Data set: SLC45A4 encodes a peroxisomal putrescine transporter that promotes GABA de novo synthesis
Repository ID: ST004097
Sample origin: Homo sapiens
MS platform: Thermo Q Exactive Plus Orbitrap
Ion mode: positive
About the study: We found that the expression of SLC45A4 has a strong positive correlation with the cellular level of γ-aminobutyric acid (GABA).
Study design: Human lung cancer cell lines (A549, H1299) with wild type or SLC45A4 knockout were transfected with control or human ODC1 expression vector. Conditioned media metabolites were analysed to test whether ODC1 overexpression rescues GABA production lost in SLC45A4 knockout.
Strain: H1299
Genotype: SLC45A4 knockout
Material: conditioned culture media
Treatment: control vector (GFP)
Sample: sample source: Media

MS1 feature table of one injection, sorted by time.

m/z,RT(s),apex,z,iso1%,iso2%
400.379,76,1.0e5,-,-,-
214.180,76,5.5e4,-,-,-
278.132,76,5.4e4,-,-,-
279.074,76,5.1e4,-,-,-
138.030,76,4.8e4,-,-,-
384.208,76,1.8e5,-,-,-
286.249,76,8.9e4,-,-,-
237.144,76,5.5e4,-,-,-
203.092,76,5.3e4,-,-,-
129.019,76,4.5e4,-,-,-
116.071,77,5.0e4,-,-,-
115.062,77,5.3e4,-,-,-
372.347,78,8.1e4,-,-,-
623.417,78,7.6e4,-,-,-
339.337,78,6.5e4,-,-,-
235.154,78,5.6e4,-,-,-
601.404,78,5.4e4,-,-,-
748.000,78,5.1e4,-,-,-
209.173,78,5.0e4,-,-,-
163.112,78,4.7e4,-,-,-
645.431,78,1.0e5,-,-,-
725.485,78,6.0e4,-,-,-
587.388,78,1.5e5,2,58,-
597.913,79,2.9e5,-,-,-
535.884,79,1.9e5,-,-,-
755.496,79,1.1e5,2,65,-
667.444,79,1.1e5,2,92,-
733.483,79,1.1e5,2,92,-
703.471,79,6.4e4,-,-,-
769.510,79,5.9e4,-,-,-
282.191,79,4.5e4,-,-,-
609.401,79,1.8e5,2,78,-
689.457,79,1.5e5,2,63,-
711.470,79,1.4e5,2,68,-
565.376,79,9.5e4,-,-,-
304.286,79,7.9e4,-,-,-
645.932,79,7.2e4,-,-,-
543.362,79,5.9e4,-,-,-
369.224,79,5.7e4,-,-,-
300.290,79,5.6e4,-,-,-
763.493,79,2.5e5,2,72,-
244.264,79,1.2e5,-,-,-
829.532,79,8.2e4,2,108,-
799.522,79,7.5e4,2,83,-
258.279,79,6.9e4,-,-,-
821.534,79,5.3e4,-,-,-
155.118,79,4.8e4,-,-,-
276.003,79,4.6e4,-,-,-
785.506,80,2.2e5,2,74,-
807.519,80,1.5e5,2,86,-
257.100,80,1.1e5,-,-,-
777.509,80,8.7e4,2,91,-
852.047,80,5.7e4,-,-,-
290.269,80,5.3e4,-,-,-
270.279,80,5.0e4,-,-,-
230.140,80,4.4e4,-,-,-
272.259,80,1.1e5,-,-,-
588.387,80,5.8e4,-,-,-
415.278,81,5.5e4,-,-,-
524.372,81,2.2e5,1,31,-
230.248,81,1.1e5,-,-,-
437.291,81,5.9e4,-,-,-
544.339,81,5.6e4,-,-,-
481.317,81,5.5e4,-,-,-
636.417,81,4.8e4,-,-,-
522.356,81,1.6e5,-,-,-
738.448,81,1.4e5,2,72,-
183.010,81,7.5e4,-,-,-
851.545,81,6.1e4,-,-,-
459.304,81,5.7e4,-,-,-
205.147,81,5.6e4,-,-,-
548.364,81,5.1e4,-,-,-
413.251,81,4.7e4,-,-,-
694.422,82,2.8e5,2,57,-
650.898,82,2.3e5,-,-,-
716.436,82,2.0e5,2,64,-
760.462,82,8.8e4,-,-,-
527.662,82,8.1e4,-,-,-
782.474,82,6.7e4,-,-,-
542.337,82,6.5e4,3,103,-
592.391,82,5.3e4,-,-,-
273.167,82,1.3e5,-,-,-
760.963,83,6.9e4,-,-,-
170.137,83,5.8e4,-,-,-
186.996,84,7.3e4,-,-,-
147.169,84,5.5e4,-,-,-
205.994,84,5.1e4,-,-,-
183.161,84,4.7e4,-,-,-
518.318,84,2.8e5,-,-,-
240.028,84,2.5e5,-,-,-
216.028,84,1.8e5,-,-,-
105.043,84,1.5e5,-,-,-
139.018,84,1.3e5,-,-,-
651.400,84,9.7e4,-,-,-
356.991,84,6.9e4,-,-,-
208.075,84,6.4e4,-,-,-
517.328,84,6.0e4,-,-,-
569.334,84,5.9e4,-,-,-
332.991,84,5.9e4,-,-,-
541.334,84,5.7e4,-,-,-
265.177,85,2.4e5,-,-,-
262.982,85,2.2e5,-,-,-
473.302,85,1.1e5,-,-,-
98.976,85,1.0e5,-,-,-
140.068,85,1.0e5,-,-,-
289.126,85,6.9e4,-,-,-
186.043,85,6.7e4,-,-,-
229.987,85,6.1e4,-,-,-
312.166,85,5.8e4,-,-,-
504.302,85,5.6e4,-,-,-
472.276,85,5.4e4,-,-,-
185.046,85,5.2e4,-,-,-
195.032,85,5.0e4,-,-,-
291.972,85,4.8e4,-,-,-
401.263,85,4.6e4,-,-,-
227.187,85,4.6e4,-,-,-
166.055,85,1.5e5,-,-,-
124.024,85,1.5e5,-,-,-
157.170,85,1.2e5,-,-,-
256.024,85,9.4e4,-,-,-
323.040,85,7.0e4,-,-,-
214.998,85,5.4e4,-,-,-
185.021,85,2.2e5,-,-,-
474.291,85,1.8e5,-,-,-
106.087,85,1.3e5,-,-,-
210.019,85,1.2e5,-,-,-
416.249,85,1.1e5,-,-,-
253.128,85,7.8e4,-,-,-
270.040,85,7.4e4,-,-,-
635.373,85,5.4e4,-,-,-
163.100,85,5.0e4,-,-,-
395.239,85,5.0e4,-,-,-
503.294,85,4.8e4,-,-,-
175.097,85,4.7e4,-,-,-
780.459,85,4.6e4,-,-,-
194.147,85,4.5e4,-,-,-
152.203,86,2.1e5,-,-,-
275.110,86,2.0e5,-,-,-
206.028,86,1.8e5,-,-,-
218.034,86,1.8e5,-,-,-
250.995,86,1.2e5,-,-,-
247.004,86,1.0e5,-,-,-
451.289,86,9.7e4,-,-,-
194.041,86,9.5e4,-,-,-
339.018,86,9.4e4,-,-,-
319.137,86,9.1e4,-,-,-
443.273,86,7.7e4,-,-,-
322.213,86,7.4e4,-,-,-
253.175,86,7.2e4,-,-,-
202.056,86,6.5e4,-,-,-
736.433,86,6.2e4,-,-,-
460.312,86,5.1e4,-,-,-
239.978,86,2.0e5,-,-,-
496.304,86,1.9e5,2,57,-
372.223,86,1.7e5,-,-,-
261.131,86,1.7e5,-,-,-
158.013,86,1.4e5,-,-,-
518.819,86,1.3e5,-,-,-
297.991,86,1.2e5,-,-,-
201.997,86,1.0e5,-,-,-
198.128,86,1.0e5,-,-,-
224.128,86,9.4e4,-,-,-
430.265,86,9.4e4,-,-,-
100.087,86,9.3e4,-,-,-
421.260,86,9.1e4,-,-,-
178.994,86,8.6e4,-,-,-
692.407,86,8.5e4,-,-,-
429.275,86,8.5e4,-,-,-
158.996,86,7.3e4,-,-,-
335.182,86,7.3e4,-,-,-
377.234,86,7.2e4,-,-,-
218.023,86,7.1e4,-,-,-
495.314,86,6.7e4,-,-,-
143.118,86,6.2e4,-,-,-
298.186,86,5.7e4,-,-,-
218.007,86,5.6e4,-,-,-
112.113,86,5.6e4,-,-,-
215.978,86,5.3e4,-,-,-
163.001,86,5.0e4,-,-,-
226.165,86,4.9e4,-,-,-
119.086,86,4.9e4,-,-,-
150.179,86,4.5e4,-,-,-
183.062,86,2.2e5,-,-,-
231.084,86,1.8e5,-,-,-
154.005,86,1.1e5,-,-,-
452.278,86,9.9e4,-,-,-
134.118,86,6.3e4,-,-,-
279.920,86,6.2e4,-,-,-
252.171,86,6.0e4,-,-,-
169.127,86,5.2e4,-,-,-
103.087,86,5.0e4,-,-,-
161.165,86,4.9e4,-,-,-
155.118,86,4.7e4,-,-,-
151.197,86,4.4e4,-,-,-
358.207,87,1.6e5,-,-,-
564.360,87,1.4e5,-,-,-
128.954,87,9.9e4,-,-,-
229.013,87,8.8e4,-,-,-
241.973,87,8.3e4,-,-,-
474.793,87,7.9e4,-,-,-
